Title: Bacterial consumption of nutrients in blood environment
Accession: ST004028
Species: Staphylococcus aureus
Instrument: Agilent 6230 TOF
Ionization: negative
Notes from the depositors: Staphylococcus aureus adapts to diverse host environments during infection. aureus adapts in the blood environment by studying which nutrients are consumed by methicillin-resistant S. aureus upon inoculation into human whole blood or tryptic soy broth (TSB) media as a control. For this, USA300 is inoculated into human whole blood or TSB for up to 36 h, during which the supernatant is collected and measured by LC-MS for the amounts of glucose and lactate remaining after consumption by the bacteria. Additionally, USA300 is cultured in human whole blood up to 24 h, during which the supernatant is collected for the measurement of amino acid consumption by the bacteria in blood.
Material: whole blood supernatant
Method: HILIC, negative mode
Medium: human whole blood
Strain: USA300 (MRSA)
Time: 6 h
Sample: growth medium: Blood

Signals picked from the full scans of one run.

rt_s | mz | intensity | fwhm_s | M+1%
944 | 418.883 | 6.0e3 | 65 | -
945 | 356.915 | 1.1e4 | 300 | -
945 | 252.944 | 6.5e3 | 10 | -
945 | 474.855 | 6.1e3 | 14 | -
946 | 306.930 | 1.0e4 | 27 | -
946 | 340.917 | 6.9e3 | 22 | -
946 | 338.907 | 6.3e3 | 8 | -
946 | 222.951 | 6.1e3 | 18 | -
947 | 231.955 | 9.5e3 | 127 | -
947 | 240.934 | 8.8e3 | 9 | -
948 | 1038.000 | 1.1e4 | 15 | -
948 | 388.885 | 1.1e4 | 525 | -
948 | 362.879 | 1.0e4 | 29 | -
948 | 294.889 | 8.7e3 | 39 | -
948 | 150.947 | 6.2e3 | 37 | -
948 | 456.858 | 6.1e3 | 8 | -
949 | 390.904 | 1.4e4 | 206 | 30
949 | 316.932 | 1.4e4 | 10 | -
949 | 398.901 | 8.1e3 | 174 | -
950 | 290.937 | 1.1e4 | 17 | -
950 | 504.881 | 7.1e3 | 7 | -
950 | 434.871 | 7.0e3 | 43 | -
950 | 452.866 | 6.3e3 | 16 | -
950 | 358.907 | 6.1e3 | 6 | -
950 | 407.899 | 6.0e3 | 63 | -
951 | 294.948 | 8.3e3 | 51 | -
951 | 205.959 | 7.8e3 | 38 | -
951 | 438.873 | 7.4e3 | 28 | -
952 | 220.959 | 1.3e4 | 13 | -
952 | 374.906 | 7.6e3 | 35 | -
952 | 486.866 | 6.7e3 | 15 | -
952 | 252.939 | 6.4e3 | 7 | -
954 | 504.874 | 8.4e3 | 6 | -
954 | 524.832 | 6.8e3 | 53 | -
954 | 492.850 | 6.5e3 | 27 | -
955 | 376.902 | 7.8e3 | 29 | -
955 | 354.914 | 7.3e3 | 9 | -
955 | 482.860 | 6.8e3 | 12 | -
955 | 500.852 | 6.7e3 | 99 | -
955 | 412.901 | 6.3e3 | 5 | -
955 | 454.857 | 6.0e3 | 17 | -
956 | 306.927 | 1.1e4 | 20 | -
956 | 1022.554 | 9.2e3 | 5 | -
956 | 289.944 | 7.7e3 | 16 | -
956 | 236.944 | 7.1e3 | 27 | -
957 | 209.964 | 1.8e4 | 11 | -
957 | 430.865 | 9.1e3 | 56 | -
958 | 111.864 | 1.3e4 | 8 | -
958 | 175.963 | 8.9e3 | 21 | -
958 | 338.901 | 7.2e3 | 41 | -
959 | 452.863 | 7.1e3 | 23 | -
960 | 196.954 | 1.1e4 | 40 | -
960 | 522.833 | 7.3e3 | 39 | -
960 | 484.872 | 6.9e3 | 40 | -
961 | 428.895 | 8.8e3 | 17 | -
961 | 281.938 | 8.3e3 | 27 | -
962 | 250.962 | 1.2e4 | 129 | -
962 | 400.900 | 7.2e3 | 31 | -
962 | 444.879 | 6.0e3 | 10 | -
963 | 1038.011 | 8.4e3 | 7 | -
963 | 308.922 | 8.1e3 | 47 | -
963 | 412.906 | 7.7e3 | 8 | -
964 | 424.890 | 6.6e3 | 72 | -
965 | 460.871 | 7.0e3 | 53 | -
966 | 550.848 | 7.0e3 | 18 | -
966 | 222.945 | 6.2e3 | 8 | -
967 | 322.921 | 8.5e3 | 72 | -
967 | 430.871 | 8.2e3 | 9 | -
967 | 462.859 | 7.1e3 | 34 | -
968 | 209.961 | 1.7e4 | 9 | -
968 | 258.920 | 9.6e3 | 43 | -
968 | 362.932 | 8.1e3 | 18 | -
968 | 466.874 | 7.6e3 | 30 | -
969 | 211.964 | 9.8e3 | 9 | -
970 | 216.938 | 1.2e4 | 96 | -
970 | 428.900 | 1.1e4 | 11 | -
970 | 528.840 | 6.0e3 | 39 | -
972 | 290.939 | 1.1e4 | 12 | -
972 | 346.908 | 9.5e3 | 49 | -
973 | 394.909 | 1.3e4 | 27 | -
973 | 289.943 | 9.1e3 | 74 | -
973 | 456.862 | 6.8e3 | 31 | -
974 | 252.938 | 7.7e3 | 15 | -
974 | 550.858 | 7.0e3 | 17 | -
975 | 240.933 | 8.9e3 | 32 | -
975 | 186.971 | 8.1e3 | 50 | -
976 | 205.962 | 8.4e3 | 17 | -
976 | 482.865 | 7.3e3 | 20 | -
976 | 438.875 | 6.8e3 | 9 | -
977 | 446.874 | 6.6e3 | 38 | -
978 | 196.949 | 1.1e4 | 8 | -
978 | 206.958 | 7.4e3 | 34 | -
978 | 360.886 | 6.7e3 | 10 | -
979 | 1037.998 | 8.9e3 | 20 | -
979 | 354.914 | 6.6e3 | 13 | -
983 | 1021.632 | 1.2e4 | 8 | -
983 | 358.987 | 8.4e3 | 201 | -
984 | 211.963 | 9.3e3 | 17 | -
984 | 294.892 | 7.7e3 | 16 | -
984 | 276.926 | 6.3e3 | 21 | -
984 | 486.866 | 6.1e3 | 37 | -
986 | 472.884 | 7.7e3 | 12 | -
986 | 235.033 | 7.2e3 | 21 | -
986 | 452.860 | 7.0e3 | 57 | -
986 | 206.960 | 7.0e3 | 15 | -
987 | 312.907 | 7.6e3 | 109 | -
987 | 460.863 | 6.5e3 | 7 | -
987 | 550.850 | 6.1e3 | 24 | -
987 | 400.897 | 6.1e3 | 8 | -
988 | 236.946 | 7.9e3 | 40 | -
988 | 532.830 | 7.0e3 | 84 | -
988 | 352.916 | 6.9e3 | 26 | -
990 | 186.973 | 7.8e3 | 12 | -
990 | 175.964 | 7.7e3 | 15 | -
991 | 352.913 | 6.5e3 | 25 | -
992 | 90.131 | 1.5e4 | 12 | -
992 | 196.952 | 1.2e4 | 13 | -
992 | 474.869 | 6.5e3 | 9 | -
993 | 111.860 | 1.2e4 | 20 | -
995 | 294.944 | 7.5e3 | 15 | -
995 | 342.994 | 6.4e3 | 24 | -
996 | 284.947 | 6.1e3 | 6 | -
997 | 211.959 | 8.8e3 | 18 | -
997 | 175.966 | 7.9e3 | 30 | -
998 | 306.927 | 1.1e4 | 32 | -
998 | 168.980 | 8.9e3 | 181 | -
998 | 252.939 | 7.1e3 | 21 | -
998 | 444.886 | 7.1e3 | 56 | -
998 | 476.852 | 6.2e3 | 17 | -
999 | 438.880 | 8.2e3 | 62 | -
999 | 490.868 | 6.6e3 | 10 | -
1000 | 98.967 | 1.0e4 | 116 | -
1000 | 240.932 | 9.7e3 | 22 | -
1000 | 205.960 | 7.3e3 | 30 | -
1001 | 290.934 | 1.0e4 | 27 | -
1002 | 196.951 | 1.1e4 | 20 | -
1002 | 362.933 | 8.3e3 | 33 | -
1002 | 1038.012 | 8.1e3 | 23 | -
1002 | 258.923 | 7.7e3 | 13 | -
1003 | 190.931 | 8.6e3 | 90 | -
1003 | 566.850 | 6.1e3 | 48 | -
1004 | 281.005 | 9.6e3 | 20 | -
1005 | 1021.640 | 1.3e4 | 13 | -
1008 | 250.960 | 9.3e3 | 7 | -
1008 | 544.835 | 6.5e3 | 49 | -
1009 | 460.870 | 7.1e3 | 27 | -
1009 | 235.031 | 6.2e3 | 14 | -
1009 | 462.859 | 6.0e3 | 20 | -
1010 | 240.930 | 9.8e3 | 18 | -
1011 | 538.826 | 6.4e3 | 67 | -
1012 | 206.958 | 7.2e3 | 58 | -
1012 | 486.870 | 6.3e3 | 6 | -
1013 | 198.964 | 1.0e4 | 118 | -
1013 | 506.866 | 8.2e3 | 18 | -
1013 | 283.002 | 7.6e3 | 109 | -
1013 | 474.873 | 6.0e3 | 25 | -
1014 | 306.923 | 9.0e3 | 24 | -
1014 | 338.902 | 8.0e3 | 125 | -
1014 | 444.881 | 6.8e3 | 8 | -
1014 | 490.863 | 6.2e3 | 39 | -
1015 | 1037.989 | 1.0e4 | 6 | -
1016 | 444.889 | 6.5e3 | 16 | -
1016 | 326.907 | 6.3e3 | 43 | -
1017 | 436.874 | 6.8e3 | 86 | -
1017 | 524.835 | 6.4e3 | 22 | -
1018 | 472.885 | 9.9e3 | 46 | -
1018 | 352.915 | 6.4e3 | 10 | -
1019 | 258.919 | 9.2e3 | 24 | -
1019 | 342.994 | 6.9e3 | 33 | -
1019 | 175.962 | 6.7e3 | 6 | -
1021 | 209.959 | 2.0e4 | 50 | -
1021 | 231.955 | 7.2e3 | 19 | -
1021 | 252.941 | 6.9e3 | 13 | -
1022 | 532.832 | 6.7e3 | 119 | -
1023 | 196.957 | 1.1e4 | 13 | -
1023 | 221.954 | 6.5e3 | 10 | -
1024 | 290.935 | 1.0e4 | 19 | -
1025 | 362.929 | 8.9e3 | 6 | -
1025 | 252.936 | 6.4e3 | 11 | -
1026 | 90.128 | 1.6e4 | 17 | -
1027 | 308.922 | 8.1e3 | 78 | -
1027 | 322.922 | 7.7e3 | 43 | -
1027 | 484.873 | 7.0e3 | 24 | -
1027 | 318.928 | 6.3e3 | 35 | -
1028 | 211.960 | 9.0e3 | 15 | -
1028 | 530.824 | 6.2e3 | 7 | -
1028 | 484.866 | 6.0e3 | 22 | -
1029 | 506.861 | 6.6e3 | 17 | -
1029 | 360.888 | 6.0e3 | 14 | -
1030 | 122.975 | 6.5e3 | 195 | -
1031 | 209.959 | 1.7e4 | 10 | -
1031 | 196.952 | 1.2e4 | 69 | -
1031 | 356.917 | 8.8e3 | 21 | -
1031 | 446.879 | 6.2e3 | 12 | -
1034 | 211.955 | 8.1e3 | 14 | -
1034 | 466.873 | 7.9e3 | 44 | -
1034 | 456.868 | 6.8e3 | 48 | -
1034 | 89.023 | 6.5e3 | 123 | -
1034 | 528.839 | 6.3e3 | 34 | -
1034 | 116.927 | 6.2e3 | 28 | -
1035 | 111.867 | 1.3e4 | 9 | -
1035 | 544.833 | 6.4e3 | 37 | -
1036 | 430.869 | 1.0e4 | 75 | -
1036 | 1038.003 | 8.6e3 | 12 | -
1036 | 422.859 | 6.1e3 | 6 | -
1037 | 155.007 | 3.3e4 | 8 | -
1037 | 289.943 | 7.7e3 | 11 | -
1037 | 352.913 | 6.3e3 | 8 | -
1038 | 137.007 | 8.2e3 | 60 | -
1038 | 326.906 | 6.5e3 | 63 | -
1038 | 524.827 | 6.1e3 | 18 | -
1039 | 472.892 | 8.8e3 | 9 | -
1039 | 360.883 | 6.3e3 | 6 | -
1040 | 258.920 | 8.8e3 | 23 | -
1040 | 235.032 | 6.4e3 | 56 | -
1040 | 258.039 | 6.0e3 | 74 | -
1041 | 160.972 | 8.5e3 | 12 | -
1041 | 444.878 | 7.3e3 | 15 | -
1041 | 464.847 | 6.7e3 | 77 | -
1041 | 284.945 | 6.7e3 | 25 | -
1043 | 262.926 | 8.9e3 | 21 | -
1043 | 398.905 | 7.8e3 | 21 | -
1043 | 524.829 | 6.6e3 | 32 | -
1044 | 276.927 | 6.0e3 | 8 | -
1045 | 294.948 | 8.6e3 | 17 | -
1045 | 171.064 | 8.3e3 | 223 | -
1045 | 294.892 | 7.1e3 | 17 | -
1046 | 466.875 | 7.8e3 | 11 | -
1046 | 452.854 | 7.1e3 | 19 | -
1046 | 231.954 | 6.8e3 | 44 | -
1047 | 211.960 | 9.0e3 | 10 | -
1047 | 354.919 | 7.5e3 | 44 | -
1047 | 454.855 | 6.8e3 | 33 | -
1048 | 250.962 | 1.1e4 | 31 | -
1048 | 231.956 | 6.4e3 | 40 | -
1049 | 342.993 | 7.1e3 | 15 | -
1050 | 514.848 | 6.0e3 | 33 | -
1051 | 209.957 | 1.7e4 | 8 | -
1051 | 289.942 | 8.2e3 | 25 | -
1052 | 205.961 | 7.7e3 | 61 | -
1052 | 444.885 | 6.8e3 | 12 | -
1053 | 262.930 | 9.3e3 | 25 | -
1053 | 490.871 | 7.8e3 | 16 | -
1054 | 484.872 | 6.2e3 | 10 | -
1055 | 175.964 | 8.6e3 | 75 | -
1055 | 522.832 | 7.4e3 | 52 | -
1055 | 374.901 | 7.0e3 | 15 | -
1055 | 352.908 | 6.3e3 | 9 | -
1056 | 211.958 | 8.9e3 | 6 | -
1056 | 190.930 | 8.4e3 | 17 | -
1058 | 368.898 | 1.3e4 | 140 | -
1058 | 430.872 | 9.1e3 | 9 | -
1058 | 436.875 | 7.0e3 | 52 | -
1059 | 250.962 | 1.0e4 | 12 | -
1059 | 489.882 | 6.1e3 | 21 | -
1060 | 240.930 | 9.3e3 | 11 | -
1060 | 444.880 | 7.0e3 | 17 | -
1062 | 240.932 | 9.9e3 | 56 | -
1062 | 312.910 | 7.8e3 | 14 | -
1062 | 258.924 | 7.7e3 | 11 | -
1063 | 212.960 | 1.2e4 | 10 | -
1063 | 1038.002 | 9.1e3 | 58 | -
1064 | 209.961 | 1.7e4 | 11 | -
1064 | 462.853 | 6.0e3 | 29 | -
1065 | 376.908 | 9.5e3 | 131 | -
1065 | 342.994 | 6.9e3 | 5 | -
1065 | 407.900 | 6.6e3 | 190 | -
1065 | 470.867 | 6.0e3 | 22 | -
1066 | 196.950 | 1.1e4 | 12 | -
1066 | 500.849 | 6.4e3 | 5 | -
1067 | 290.936 | 1.0e4 | 12 | -
1067 | 374.906 | 7.4e3 | 102 | -
1067 | 460.869 | 7.2e3 | 90 | -
1067 | 590.805 | 6.1e3 | 42 | -
1068 | 186.972 | 1.1e4 | 327 | -
1069 | 216.935 | 1.3e4 | 104 | -
1069 | 211.962 | 8.6e3 | 16 | -
1070 | 111.864 | 1.3e4 | 10 | -
1070 | 362.932 | 9.1e3 | 56 | -
1070 | 490.862 | 7.0e3 | 11 | -
1070 | 283.004 | 6.9e3 | 19 | -
1071 | 206.960 | 7.0e3 | 44 | -
1071 | 474.876 | 6.2e3 | 18 | -
1072 | 152.981 | 1.1e4 | 181 | -
1072 | 294.947 | 6.9e3 | 25 | -
1073 | 212.958 | 1.1e4 | 12 | -
1073 | 530.831 | 6.0e3 | 19 | -
1073 | 490.871 | 6.0e3 | 12 | -
1073 | 116.927 | 6.0e3 | 26 | -
1075 | 366.918 | 1.6e4 | 17 | -
1076 | 90.129 | 1.6e4 | 13 | -
1076 | 209.958 | 1.6e4 | 8 | -
1076 | 446.876 | 6.5e3 | 20 | -
1076 | 518.831 | 6.0e3 | 72 | -
1077 | 206.956 | 6.2e3 | 10 | -
1077 | 252.936 | 6.1e3 | 9 | -
1078 | 508.855 | 6.2e3 | 15 | -
1080 | 262.928 | 8.8e3 | 27 | -
1082 | 1021.627 | 1.2e4 | 12 | -
1082 | 193.938 | 1.0e4 | 16 | -
1082 | 231.954 | 7.3e3 | 16 | -
1083 | 195.934 | 6.3e3 | 20 | -
1084 | 128.970 | 1.5e4 | 52 | -
1084 | 452.859 | 6.9e3 | 49 | -
1084 | 484.872 | 6.8e3 | 23 | -
1085 | 294.892 | 7.2e3 | 11 | -
1085 | 424.890 | 6.3e3 | 55 | -
1085 | 317.940 | 6.2e3 | 90 | -
1085 | 456.870 | 6.0e3 | 12 | -
1085 | 528.843 | 6.0e3 | 21 | -
1086 | 155.004 | 3.5e4 | 48 | -
1086 | 1035.808 | 8.1e3 | 5 | -
1087 | 306.925 | 9.4e3 | 137 | -
1087 | 190.931 | 7.7e3 | 24 | -
1087 | 482.861 | 6.9e3 | 94 | -
1088 | 90.129 | 1.5e4 | 8 | -
1088 | 290.934 | 1.1e4 | 26 | -
1088 | 137.007 | 8.2e3 | 109 | -
1088 | 498.839 | 6.3e3 | 34 | -
1088 | 236.945 | 6.2e3 | 10 | -
1089 | 212.956 | 1.0e4 | 24 | -
1089 | 448.859 | 6.0e3 | 11 | -
1090 | 346.908 | 1.1e4 | 111 | -
1090 | 506.865 | 7.5e3 | 28 | -
1090 | 360.885 | 6.4e3 | 36 | -
1091 | 209.957 | 1.7e4 | 13 | -
1091 | 196.949 | 1.2e4 | 9 | -
1091 | 276.922 | 6.4e3 | 7 | -
1091 | 524.827 | 6.0e3 | 17 | -
1091 | 335.929 | 6.0e3 | 6 | -
1092 | 352.914 | 7.8e3 | 60 | -
1093 | 446.877 | 7.3e3 | 41 | -
1094 | 550.860 | 8.0e3 | 69 | -
1094 | 322.920 | 7.9e3 | 55 | -
1094 | 530.829 | 6.8e3 | 24 | -
1095 | 318.931 | 6.4e3 | 22 | -
1096 | 362.933 | 8.2e3 | 25 | -
1096 | 252.938 | 6.3e3 | 20 | -
1096 | 476.856 | 6.1e3 | 73 | -
1097 | 155.004 | 3.2e4 | 9 | -
1097 | 482.863 | 6.6e3 | 21 | -
1098 | 90.134 | 1.5e4 | 14 | -
1098 | 346.911 | 9.7e3 | 9 | -
1098 | 444.886 | 7.3e3 | 17 | -
1099 | 474.874 | 6.3e3 | 10 | -
1100 | 1021.607 | 1.2e4 | 7 | -
1100 | 211.955 | 8.0e3 | 12 | -
1100 | 462.851 | 6.8e3 | 24 | -
1101 | 342.994 | 7.2e3 | 40 | -
1101 | 528.842 | 6.0e3 | 7 | -
1102 | 212.957 | 1.3e4 | 123 | -
1102 | 544.832 | 6.4e3 | 42 | -
1103 | 128.973 | 1.4e4 | 13 | -
1103 | 196.948 | 9.6e3 | 11 | -
1104 | 211.958 | 8.7e3 | 22 | -
1104 | 489.884 | 6.6e3 | 50 | -
1104 | 116.927 | 6.5e3 | 24 | -
1105 | 354.922 | 7.7e3 | 20 | -
1107 | 466.868 | 7.7e3 | 14 | -
1108 | 281.006 | 9.9e3 | 68 | -
1108 | 294.893 | 7.8e3 | 17 | -
1108 | 444.890 | 7.3e3 | 31 | -
1110 | 128.971 | 1.4e4 | 14 | -
1110 | 362.881 | 1.4e4 | 172 | -
1110 | 506.859 | 7.0e3 | 11 | -
1110 | 231.955 | 6.3e3 | 10 | -
1111 | 155.005 | 3.2e4 | 7 | -
1112 | 294.947 | 7.8e3 | 19 | -
1112 | 354.919 | 7.5e3 | 11 | -
1112 | 398.902 | 7.4e3 | 43 | -
1112 | 276.925 | 6.1e3 | 23 | -
1113 | 466.876 | 7.4e3 | 6 | -
1113 | 190.931 | 7.1e3 | 7 | -
1114 | 436.878 | 6.8e3 | 52 | -
1114 | 395.915 | 6.6e3 | 90 | -
1115 | 209.957 | 1.7e4 | 16 | -
1115 | 486.866 | 7.4e3 | 121 | -
1115 | 524.831 | 6.8e3 | 51 | -
1116 | 250.963 | 1.2e4 | 157 | -
1116 | 1038.008 | 8.5e3 | 16 | -
1117 | 196.953 | 1.0e4 | 29 | -
1117 | 342.993 | 7.9e3 | 62 | -
1117 | 318.927 | 7.3e3 | 33 | -
1118 | 90.133 | 1.5e4 | 17 | -
1118 | 362.932 | 8.3e3 | 11 | -
1118 | 484.872 | 7.4e3 | 91 | -
1118 | 508.862 | 6.0e3 | 11 | -
1118 | 283.000 | 6.0e3 | 17 | -
1119 | 464.847 | 6.7e3 | 76 | -
1119 | 231.954 | 6.5e3 | 47 | -
1120 | 258.922 | 8.7e3 | 14 | -
1120 | 338.906 | 6.1e3 | 5 | -
1121 | 346.908 | 1.1e4 | 20 | -
1121 | 289.941 | 1.0e4 | 93 | -
1121 | 452.858 | 7.3e3 | 48 | -
1121 | 252.934 | 6.6e3 | 29 | -
1122 | 360.886 | 7.0e3 | 22 | -
1123 | 1021.630 | 1.1e4 | 11 | -
1124 | 506.866 | 7.8e3 | 48 | -
1124 | 454.859 | 7.0e3 | 77 | -
